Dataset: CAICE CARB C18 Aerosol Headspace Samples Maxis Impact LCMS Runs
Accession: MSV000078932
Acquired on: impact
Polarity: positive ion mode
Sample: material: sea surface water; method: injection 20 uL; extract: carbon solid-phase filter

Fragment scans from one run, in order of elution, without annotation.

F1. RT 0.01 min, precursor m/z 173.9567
(104.0575,9) / (114.9491,8) / (119.0584,11) / (131.0613,51) / (132.0299,7) / (132.0676,100) / (132.9580,12) / (133.0740,26) / (138.9785,10) / (144.9729,6) / (145.0783,17) / (146.0797,13) / (152.9720,6) / (155.9749,6) / (157.0796,6) / (158.0829,6) / (158.1156,6) / (158.9689,8)

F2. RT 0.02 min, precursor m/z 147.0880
(70.9962,3) / (78.0221,3) / (78.8799,3) / (80.9134,4) / (85.1003,3) / (90.9354,2) / (92.0482,7) / (104.0505,3) / (119.0608,12) / (119.1030,3) / (119.8877,2) / (120.0664,6) / (131.0597,51) / (131.8608,3) / (132.0690,100) / (133.0720,9) / (134.0759,3) / (139.9530,4)

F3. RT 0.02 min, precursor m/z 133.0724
(92.0466,91) / (93.0532,72) / (93.0737,78) / (115.9683,78) / (118.0571,52) / (131.0653,100)

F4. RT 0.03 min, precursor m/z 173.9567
(79.9681,5) / (98.9732,9) / (103.0689,5) / (116.9319,5) / (118.0570,6) / (119.0585,12) / (120.0620,5) / (131.0612,18) / (131.9110,5) / (132.0691,100) / (132.9578,7) / (133.0739,13) / (140.9594,5) / (145.0207,5) / (145.0784,14) / (146.0715,8) / (146.0883,12) / (159.0910,6)

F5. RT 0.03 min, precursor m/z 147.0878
(50.0170,5) / (59.9847,4) / (69.8914,3) / (92.0444,4) / (99.0311,5) / (104.0525,8) / (104.9979,4) / (105.0488,5) / (109.9286,4) / (110.0934,4) / (118.8709,4) / (119.0597,14) / (130.8966,4) / (131.0593,62) / (132.0681,100) / (133.0688,12) / (140.9169,4) / (145.0772,5)

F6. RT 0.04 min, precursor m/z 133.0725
(92.0466,18) / (95.0486,6) / (104.0525,7) / (105.1038,10) / (118.0462,10) / (118.0678,10) / (131.0658,10) / (133.0761,100)

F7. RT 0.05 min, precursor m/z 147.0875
(75.9683,3) / (92.0456,5) / (98.0775,3) / (104.0493,3) / (105.9189,2) / (105.9926,2) / (107.0763,2) / (113.1270,4) / (114.8446,2) / (118.0571,3) / (119.0601,21) / (122.0025,2) / (124.0117,4) / (131.0601,51) / (132.0693,100) / (133.0710,6) / (134.9408,3)

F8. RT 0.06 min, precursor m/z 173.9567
(89.9388,5) / (92.0501,5) / (98.9749,9) / (104.0525,5) / (111.9836,4) / (114.9434,5) / (119.0748,5) / (119.1095,5) / (129.1461,5) / (131.0618,13) / (132.0678,100) / (132.9568,10) / (133.0729,17) / (145.0743,13) / (146.0809,9) / (155.9824,5) / (156.9599,5) / (159.0929,5)

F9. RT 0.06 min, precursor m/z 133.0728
(92.0475,100) / (93.0488,40) / (106.0765,51) / (117.0566,40) / (118.0635,58) / (129.0422,30) / (131.0592,68)

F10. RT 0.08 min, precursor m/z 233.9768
(96.0537,13) / (98.9738,24) / (114.9465,38) / (114.9704,15) / (116.9313,16) / (130.9595,21) / (132.9596,100) / (142.9538,44) / (149.9605,25) / (150.0032,13) / (150.9687,20) / (158.0181,12) / (158.9366,22) / (158.9920,13) / (171.9379,12) / (173.9594,21) / (191.9716,23) / (217.1673,17)

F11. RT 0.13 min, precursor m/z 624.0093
(393.9720,2) / (415.9740,3) / (455.9853,2) / (477.9892,5) / (540.0054,13) / (541.0073,2) / (558.0159,4) / (622.0287,100)

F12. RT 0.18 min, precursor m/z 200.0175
(47.0482,15) / (98.9756,100) / (100.9510,14) / (100.9679,15) / (107.0742,14) / (111.9814,15) / (128.9608,23) / (132.0709,14) / (134.9602,29) / (136.9603,17) / (140.0047,17) / (140.9675,22) / (146.9531,15) / (150.9618,14) / (170.0811,14) / (175.9863,17) / (176.9780,15) / (197.0175,14)

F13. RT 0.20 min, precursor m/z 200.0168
(98.9734,100) / (100.9585,14) / (116.9706,13) / (139.9366,14) / (139.9530,14) / (140.0025,19) / (142.9496,15) / (143.0177,15) / (144.9537,16) / (145.0759,23) / (154.9559,15) / (155.0598,14) / (157.9805,20) / (158.0908,14) / (159.0003,15) / (160.0343,16) / (177.0098,15) / (185.1197,17)

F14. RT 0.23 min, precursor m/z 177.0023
(59.0672,5) / (72.8956,6) / (76.1088,5) / (80.9063,6) / (90.0407,6) / (97.0463,8) / (97.0973,6) / (98.9741,33) / (116.9862,8) / (124.9970,6) / (131.0599,62) / (131.0970,6) / (132.0681,100) / (133.0746,32) / (145.0767,10) / (146.0820,8) / (175.0417,6) / (175.1253,47)

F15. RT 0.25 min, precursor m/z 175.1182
(56.8912,4) / (98.9730,6) / (100.9540,4) / (105.0631,5) / (111.0470,3) / (119.0589,8) / (131.0598,27) / (132.0685,100) / (133.0735,13) / (134.0713,3) / (134.1312,5) / (134.9593,3) / (145.0742,25) / (146.0837,10) / (146.1076,3) / (147.0891,5) / (159.0858,7) / (160.0997,5)

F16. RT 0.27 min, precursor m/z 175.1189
(55.0006,6) / (55.9248,5) / (79.9788,5) / (92.0577,6) / (95.0641,5) / (98.9716,5) / (103.0467,5) / (119.0613,12) / (131.0616,57) / (132.0697,100) / (133.0721,18) / (140.1059,7) / (145.0764,6) / (145.1045,6) / (146.0785,5) / (147.0561,6) / (157.0795,6) / (158.0930,5)

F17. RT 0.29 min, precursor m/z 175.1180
(55.0227,6) / (64.8835,8) / (89.0020,6) / (90.0708,6) / (90.8670,8) / (92.0462,8) / (101.9675,6) / (119.0613,13) / (127.1202,8) / (131.0600,80) / (131.0947,8) / (132.0683,100) / (133.0744,39) / (141.9053,7) / (145.0740,19) / (145.0986,10) / (146.0787,7) / (159.0938,23)

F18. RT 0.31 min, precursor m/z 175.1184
(70.0776,5) / (92.0520,6) / (104.0473,6) / (119.0585,22) / (130.0698,4) / (131.0602,33) / (131.8357,3) / (132.0691,100) / (132.1076,4) / (133.0728,7) / (145.0741,28) / (146.0893,11) / (147.0876,5) / (158.8140,6) / (159.0883,6) / (162.8566,5)

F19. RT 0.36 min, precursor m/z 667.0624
(96.9170,9) / (206.9964,9) / (246.9150,9) / (271.0275,12) / (282.2022,8) / (329.9456,8) / (389.7743,8) / (392.9371,8) / (434.9306,10) / (478.0232,9) / (540.0091,14) / (540.0717,9) / (542.0032,8) / (542.9041,10) / (622.0293,100) / (623.0422,22) / (623.0963,9) / (624.0705,13)

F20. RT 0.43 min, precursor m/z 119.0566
(92.0481,17) / (93.0448,9) / (102.0337,15) / (119.0594,100)

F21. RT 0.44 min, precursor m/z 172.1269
(95.1009,9) / (119.0603,13) / (131.0585,13) / (132.0706,100) / (133.8663,5) / (145.0786,12) / (145.1356,11) / (146.0810,11) / (158.0829,14)

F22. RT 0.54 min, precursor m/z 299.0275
(92.0484,8) / (94.0433,8) / (122.0730,7) / (137.0909,7) / (159.0950,8) / (171.0996,9) / (180.9827,9) / (181.9894,9) / (182.9807,7) / (188.1245,14) / (198.9931,100) / (199.9202,9) / (199.9950,11) / (200.9924,83) / (201.9893,11) / (208.9888,86) / (209.9883,9) / (210.9883,25)

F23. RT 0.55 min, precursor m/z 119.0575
(48.9302,1) / (53.0163,1) / (63.0307,1) / (89.0172,1) / (91.0437,1) / (92.0491,13) / (93.0507,2) / (102.0332,2) / (115.1348,1) / (117.0467,1) / (119.0613,100)

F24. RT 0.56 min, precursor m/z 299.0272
(49.9693,5) / (79.0143,7) / (85.9962,7) / (105.0001,5) / (119.0554,7) / (155.0328,6) / (166.9501,6) / (179.1010,7) / (180.9848,14) / (194.9744,6) / (198.9938,100) / (199.9961,25) / (200.9921,44) / (202.0160,6) / (208.9909,52) / (209.9880,11) / (210.9871,11) / (212.8918,6)

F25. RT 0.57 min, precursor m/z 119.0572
(62.0148,2) / (62.0837,1) / (67.0430,1) / (69.9395,2) / (77.8957,1) / (78.9506,1) / (87.9788,2) / (91.1195,2) / (92.0480,14) / (93.0538,3) / (107.9796,1) / (113.9938,1) / (119.0611,100)

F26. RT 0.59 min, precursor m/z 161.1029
(55.0507,12) / (125.1081,14) / (130.0357,7) / (131.0597,65) / (132.0691,100) / (133.0714,25) / (134.8506,11) / (145.0792,27) / (146.0876,11)

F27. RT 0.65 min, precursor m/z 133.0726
(59.0840,2) / (80.0321,2) / (88.9682,2) / (92.0485,18) / (93.0502,3) / (93.0756,2) / (106.0642,2) / (116.0540,1) / (118.0519,5) / (119.0552,2) / (128.8254,2) / (131.0601,6) / (133.0764,100)

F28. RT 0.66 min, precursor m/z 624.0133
(393.9715,4) / (415.9725,3) / (455.9915,3) / (475.9952,3) / (477.9872,4) / (540.0042,15) / (541.0025,4) / (558.0167,4) / (622.0292,100)

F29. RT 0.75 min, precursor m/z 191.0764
(67.0022,7) / (92.0443,7) / (119.0611,14) / (131.0035,6) / (131.0599,100) / (132.0682,13) / (133.0733,10) / (134.0827,7) / (135.0886,6) / (145.0788,38) / (146.0827,10) / (157.0720,6) / (159.0905,14) / (162.1264,6) / (173.0718,28) / (173.1001,6) / (174.0767,6) / (189.1031,10)

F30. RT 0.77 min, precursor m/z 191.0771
(70.0026,11) / (87.9153,8) / (104.0494,24) / (108.8782,8) / (119.0606,9) / (128.9066,10) / (131.0602,100) / (132.0681,37) / (132.9774,8) / (144.0739,10) / (145.0745,81) / (146.0883,12) / (158.0905,9) / (159.0908,15) / (171.0966,10) / (173.0728,18) / (189.1100,9) / (189.1481,10)

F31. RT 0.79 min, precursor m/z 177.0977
(88.9213,3) / (92.0491,3) / (104.0479,7) / (117.0565,3) / (119.0621,11) / (131.0609,47) / (131.1059,3) / (132.0686,72) / (133.0696,7) / (143.0585,5) / (144.0719,6) / (145.0759,12) / (146.0834,7) / (157.0753,8) / (158.0891,5) / (159.0930,100) / (160.0953,11) / (175.1218,19)

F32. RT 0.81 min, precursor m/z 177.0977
(72.9498,5) / (92.0480,9) / (100.8800,5) / (104.0240,5) / (104.0477,5) / (105.0548,10) / (119.0605,18) / (130.0652,5) / (131.0614,65) / (132.0687,75) / (133.0722,14) / (144.0676,5) / (145.0771,31) / (146.0829,5) / (148.9236,6) / (159.0920,100) / (160.0969,7) / (175.1236,39)

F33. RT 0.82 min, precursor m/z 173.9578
(67.0999,8) / (83.9705,6) / (92.0386,9) / (104.0524,10) / (105.0548,11) / (110.0558,7) / (118.0483,7) / (119.0602,10) / (122.1101,6) / (131.0604,75) / (132.0690,100) / (133.0741,15) / (145.0767,21) / (146.0833,15) / (148.0924,9) / (157.0370,10) / (159.0930,31) / (172.1073,9)

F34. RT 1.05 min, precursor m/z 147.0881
(75.8868,2) / (82.1128,3) / (92.0492,4) / (104.0490,4) / (109.1224,2) / (109.9411,3) / (119.0620,9) / (120.0625,3) / (131.0611,40) / (132.0685,100) / (133.0718,7) / (145.0734,3) / (147.0918,35)

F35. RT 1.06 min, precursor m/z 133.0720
(58.0187,12) / (92.0490,100) / (110.0997,33) / (118.0516,23) / (131.0536,24)

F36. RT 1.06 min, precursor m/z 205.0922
(65.9919,8) / (72.9839,9) / (117.0652,6) / (123.0812,8) / (131.0616,13) / (132.0664,21) / (133.0785,10) / (142.0664,6) / (143.1184,6) / (144.0804,15) / (149.0839,6) / (157.0795,8) / (157.1094,8) / (159.0919,100) / (160.0971,6) / (187.0882,28) / (188.0914,9) / (189.8820,7)

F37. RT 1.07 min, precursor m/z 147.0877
(46.9118,3) / (51.9869,2) / (60.0463,2) / (92.0445,2) / (94.0643,2) / (104.0478,4) / (119.0613,15) / (120.0685,2) / (123.9364,2) / (131.0612,56) / (132.0687,100) / (133.0711,10)

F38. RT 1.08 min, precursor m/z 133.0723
(92.0484,14) / (93.0525,10) / (98.9756,10) / (112.0719,10) / (118.0548,4) / (131.0580,10) / (133.0751,100)

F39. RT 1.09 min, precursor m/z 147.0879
(51.9353,3) / (77.9149,3) / (86.9205,2) / (92.0453,2) / (104.0461,2) / (108.9694,3) / (119.0605,6) / (120.0618,2) / (126.9049,3) / (131.0603,50) / (132.0688,100) / (133.0708,10) / (145.0755,4)

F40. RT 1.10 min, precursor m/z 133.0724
(69.9194,7) / (92.0494,17) / (106.0661,6) / (108.9756,7) / (124.1600,8) / (131.0554,7) / (133.0763,100)

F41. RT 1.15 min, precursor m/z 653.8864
(109.9932,3) / (289.9563,3) / (290.9171,3) / (306.8501,4) / (336.9500,3) / (351.9589,3) / (413.9894,3) / (416.9561,3) / (455.9930,4) / (477.9919,7) / (483.5228,4) / (540.0005,14) / (551.1357,3) / (589.4531,3) / (621.8223,3) / (622.0264,100) / (622.1470,3) / (623.0329,25)

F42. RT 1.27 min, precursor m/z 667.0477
(192.0665,7) / (243.9336,8) / (311.9531,7) / (366.9363,7) / (398.9155,7) / (434.0101,7) / (475.9700,8) / (477.9883,14) / (502.9087,11) / (513.9297,8) / (529.8700,7) / (539.9874,13) / (563.9487,6) / (567.9793,7) / (609.0057,8) / (620.5579,7) / (622.0262,100) / (623.0366,13)

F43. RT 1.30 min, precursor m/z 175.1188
(87.9563,4) / (90.9183,4) / (92.0462,4) / (98.9677,4) / (105.0528,5) / (119.0571,8) / (131.0609,55) / (131.9178,8) / (132.0689,100) / (133.0756,13) / (145.0764,11) / (146.0851,11) / (147.1405,5) / (149.0183,5) / (156.0642,4) / (157.0820,4) / (159.0911,11) / (160.0593,5)

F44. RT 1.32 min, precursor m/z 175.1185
(104.0525,5) / (107.0784,6) / (114.9512,4) / (116.8394,4) / (117.0588,3) / (119.0604,8) / (120.0663,5) / (131.0286,4) / (131.0627,19) / (131.9704,4) / (132.0690,100) / (133.0715,18) / (133.9539,3) / (145.0762,15) / (158.0824,4) / (159.0914,6) / (160.0896,4) / (173.1001,4)

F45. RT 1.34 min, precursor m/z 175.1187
(98.9697,5) / (106.9572,5) / (112.9536,6) / (117.0738,5) / (119.0624,8) / (126.0887,5) / (131.0584,28) / (131.0866,7) / (132.0680,100) / (132.9545,4) / (133.0708,13) / (134.0828,5) / (145.0739,19) / (146.0815,7) / (158.0855,4) / (159.0932,8) / (173.0739,4) / (173.1184,6)

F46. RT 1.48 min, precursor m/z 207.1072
(60.9419,8) / (66.0113,7) / (67.0755,7) / (104.0563,5) / (111.0427,7) / (131.0599,100) / (131.0855,6) / (132.0593,23) / (132.9637,9) / (142.9566,8) / (145.0758,5) / (147.0609,7) / (149.0742,8) / (150.9716,9) / (173.0713,7) / (187.1353,8) / (188.1353,11) / (205.1438,8)

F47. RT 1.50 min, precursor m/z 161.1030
(56.0617,14) / (74.0307,8) / (96.8994,13) / (119.0623,9) / (119.0877,12) / (131.0635,33) / (132.0679,76) / (133.0748,11) / (145.0781,100) / (146.0848,22) / (156.8253,8)

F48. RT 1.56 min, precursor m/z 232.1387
(106.0539,19) / (120.0750,15) / (130.9625,17) / (134.0689,21) / (146.0711,37) / (147.0797,100) / (148.0787,20) / (160.0841,38) / (173.1039,16) / (174.1035,23) / (186.1003,22) / (200.1179,25) / (200.1953,19) / (201.1335,35) / (202.1386,16) / (213.1032,20) / (214.1390,19) / (217.0723,17)

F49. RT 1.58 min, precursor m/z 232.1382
(102.8973,9) / (103.1173,10) / (109.0940,11) / (145.0780,10) / (146.0664,10) / (147.0806,100) / (147.1139,10) / (154.9532,9) / (159.0770,9) / (160.0870,21) / (161.0898,14) / (171.0976,11) / (172.0902,10) / (173.0958,14) / (175.1072,8) / (186.1006,10) / (187.1053,10) / (214.1320,13)

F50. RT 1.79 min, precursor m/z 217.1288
(73.9143,23) / (105.0425,23) / (116.9898,27) / (119.0616,23) / (131.0640,22) / (132.0672,100) / (132.8833,21) / (133.0692,34) / (145.0792,42) / (158.0853,21) / (159.0870,20) / (169.0748,22) / (170.0901,20) / (171.0874,20) / (173.1076,22) / (183.0958,21) / (187.1134,26) / (199.1232,66)

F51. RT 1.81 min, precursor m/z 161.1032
(99.8519,9) / (104.0508,11) / (118.0590,11) / (119.0529,14) / (125.8385,11) / (129.0465,9) / (131.0589,42) / (131.1081,8) / (131.9360,8) / (132.0685,100) / (133.0708,15) / (133.0866,12) / (137.9720,5) / (145.0738,19) / (146.0867,9)

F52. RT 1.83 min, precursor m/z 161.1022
(51.0448,11) / (94.0122,8) / (97.0873,12) / (100.9439,9) / (104.0503,13) / (119.0586,27) / (122.1540,11) / (131.0588,47) / (131.9337,13) / (132.0388,9) / (132.0691,100) / (133.0719,32) / (133.9100,8) / (134.1080,7) / (145.0804,20) / (146.0831,23) / (161.1059,43)

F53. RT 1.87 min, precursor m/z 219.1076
(84.9592,10) / (98.9744,10) / (109.0629,14) / (131.0596,45) / (131.8219,11) / (132.0680,29) / (145.0796,19) / (146.0762,9) / (158.0863,9) / (159.0595,9) / (166.7931,13) / (169.0737,11) / (169.0969,9) / (173.1094,75) / (174.1129,11) / (201.1044,100) / (202.1026,13) / (217.1382,9)

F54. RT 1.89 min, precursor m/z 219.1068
(87.9078,8) / (92.0481,8) / (98.9768,7) / (121.0685,6) / (127.0731,7) / (131.0618,34) / (132.0684,68) / (145.0770,33) / (156.0733,15) / (158.0229,7) / (158.0817,6) / (159.0537,9) / (159.0922,9) / (168.0797,7) / (173.1085,100) / (174.1147,7) / (201.1044,62) / (202.1026,6)

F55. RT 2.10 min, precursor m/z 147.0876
(62.9122,2) / (92.0489,3) / (96.0185,3) / (104.0483,9) / (119.0603,18) / (120.0644,2) / (131.0605,45) / (132.0681,100) / (133.0724,11) / (134.0740,2) / (145.0721,3) / (145.0997,3)

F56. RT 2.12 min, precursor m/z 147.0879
(76.0168,2) / (76.0740,2) / (92.0500,2) / (104.0475,5) / (106.8891,3) / (111.0260,3) / (119.0614,16) / (120.0651,3) / (120.8848,2) / (126.0954,2) / (131.0605,48) / (132.0689,100) / (133.0697,6)

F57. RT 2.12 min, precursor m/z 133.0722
(72.9329,28) / (92.0479,100) / (116.0456,49) / (118.0527,25)

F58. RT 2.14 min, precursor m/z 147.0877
(59.0121,3) / (64.9203,2) / (92.0577,3) / (104.0485,10) / (107.1401,3) / (118.0570,2) / (119.0600,17) / (120.0644,3) / (120.9220,3) / (125.9213,3) / (131.0601,51) / (131.9247,2) / (132.0689,100) / (132.1059,4) / (133.0741,8) / (133.9585,3) / (134.0717,2) / (145.0874,3)

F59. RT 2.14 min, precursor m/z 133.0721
(62.0555,8) / (92.0515,26) / (93.0480,13) / (118.0527,8) / (125.1059,7) / (133.0757,100)

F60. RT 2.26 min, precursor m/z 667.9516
(175.0336,5) / (212.2013,5) / (227.9939,5) / (262.1317,5) / (361.0561,5) / (384.9877,4) / (450.9082,5) / (475.9930,9) / (484.0607,5) / (493.9767,7) / (541.0165,10) / (558.0216,9) / (561.5009,5) / (596.3722,5) / (602.9997,5) / (622.0289,100) / (623.0428,28) / (624.0433,7)

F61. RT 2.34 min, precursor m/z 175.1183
(71.0328,3) / (78.0958,3) / (86.9391,3) / (98.9724,5) / (119.0606,7) / (120.0597,6) / (131.0596,21) / (132.0685,100) / (132.8422,3) / (132.9590,3) / (133.0732,10) / (144.9943,3) / (145.0763,14) / (146.0842,9) / (147.0912,4) / (156.0766,3) / (159.0934,13) / (160.0991,3)

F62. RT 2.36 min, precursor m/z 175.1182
(53.9014,4) / (59.9539,4) / (62.9880,5) / (92.0462,4) / (104.0454,5) / (104.0646,4) / (117.9015,6) / (118.9684,5) / (119.0611,18) / (131.0608,31) / (132.0685,100) / (132.8651,4) / (133.0739,13) / (134.0747,4) / (145.0763,27) / (157.0695,4) / (159.0950,8) / (160.1022,8)

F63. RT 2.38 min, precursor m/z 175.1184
(52.9029,4) / (92.0450,5) / (102.0900,3) / (116.8845,3) / (119.0608,15) / (119.0834,4) / (129.0421,4) / (131.0606,30) / (131.0878,5) / (132.0690,100) / (133.0725,14) / (134.0782,4) / (145.0761,17) / (146.0961,7) / (150.9691,4) / (159.0944,6) / (160.1096,3) / (173.1079,4)

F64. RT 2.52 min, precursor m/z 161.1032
(104.0464,16) / (112.0509,10) / (119.0617,9) / (131.0600,27) / (131.0946,12) / (132.0686,100) / (133.0701,19) / (145.0780,10) / (146.0821,12) / (159.0872,11)

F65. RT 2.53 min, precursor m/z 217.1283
(98.9736,11) / (119.0596,12) / (128.0546,9) / (131.0611,25) / (131.9818,11) / (132.0681,100) / (132.9568,12) / (142.9448,11) / (145.0698,18) / (156.0618,9) / (157.0745,11) / (159.0922,11) / (160.0669,13) / (169.0777,11) / (188.1324,12) / (199.0940,12) / (199.1242,16) / (200.1201,11)

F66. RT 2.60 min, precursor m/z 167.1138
(96.0438,25) / (97.0521,27) / (100.9679,21) / (101.9173,22) / (103.8656,21) / (109.0732,37) / (123.0940,33) / (124.0604,20) / (124.1016,29) / (137.0673,25) / (138.9901,13) / (150.0810,25) / (151.0857,27) / (152.0937,100) / (153.1023,21)

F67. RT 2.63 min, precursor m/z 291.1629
(95.0854,11) / (123.0813,16) / (131.0611,10) / (132.0667,16) / (133.0764,11) / (145.0796,13) / (173.1080,8) / (183.0919,13) / (197.1129,19) / (198.1160,13) / (204.1196,9) / (213.1411,28) / (215.1232,8) / (237.1362,8) / (255.1498,100) / (256.1526,17) / (273.1607,24) / (274.1646,11)

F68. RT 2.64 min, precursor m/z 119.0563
(45.6696,98) / (66.2295,98) / (81.2357,42) / (85.5466,69) / (85.6551,100) / (90.4354,85) / (92.0487,81) / (97.2108,81)

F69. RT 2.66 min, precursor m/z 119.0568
(46.9735,3) / (61.8864,5) / (87.0467,8) / (88.9251,7) / (92.0505,18) / (93.0526,7) / (102.0318,6) / (119.0598,100)

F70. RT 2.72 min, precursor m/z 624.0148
(267.9380,2) / (289.9427,2) / (331.9508,2) / (393.9701,2) / (413.9792,2) / (415.9707,2) / (455.9885,3) / (475.9921,4) / (477.9898,6) / (540.0066,15) / (541.0084,2) / (558.0159,6) / (622.0287,100)

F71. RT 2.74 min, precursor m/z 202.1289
(106.0519,9) / (116.0454,9) / (118.0557,8) / (119.0609,8) / (120.0663,8) / (128.9134,8) / (131.0832,7) / (134.0772,7) / (144.0644,8) / (144.0835,8) / (146.0732,55) / (147.0785,100) / (157.0803,9) / (160.0863,50) / (171.0914,9) / (172.0917,10) / (186.1040,11) / (187.1156,9)

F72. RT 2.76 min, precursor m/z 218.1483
(98.9894,8) / (154.8047,9) / (157.0779,8) / (158.0933,7) / (170.0950,8) / (171.1047,14) / (172.1129,16) / (173.1183,12) / (174.1271,9) / (184.0335,8) / (184.1122,21) / (185.1209,17) / (186.1270,15) / (186.1627,9) / (187.1384,13) / (199.1416,9) / (200.1448,100) / (201.1440,31)

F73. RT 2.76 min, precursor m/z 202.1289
(115.1367,21) / (119.0703,28) / (133.0718,24) / (139.1214,22) / (142.1683,21) / (143.0588,21) / (145.0110,21) / (145.0793,25) / (146.0725,100) / (147.0775,60) / (148.0755,24) / (148.1021,30) / (160.0887,40) / (173.0948,24) / (185.0637,24) / (185.0979,25) / (185.1385,28) / (186.1094,23)

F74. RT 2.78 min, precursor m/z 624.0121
(393.9717,2) / (455.9911,2) / (475.9990,3) / (477.9902,6) / (540.0048,15) / (541.0086,2) / (558.0178,4) / (622.0292,100)
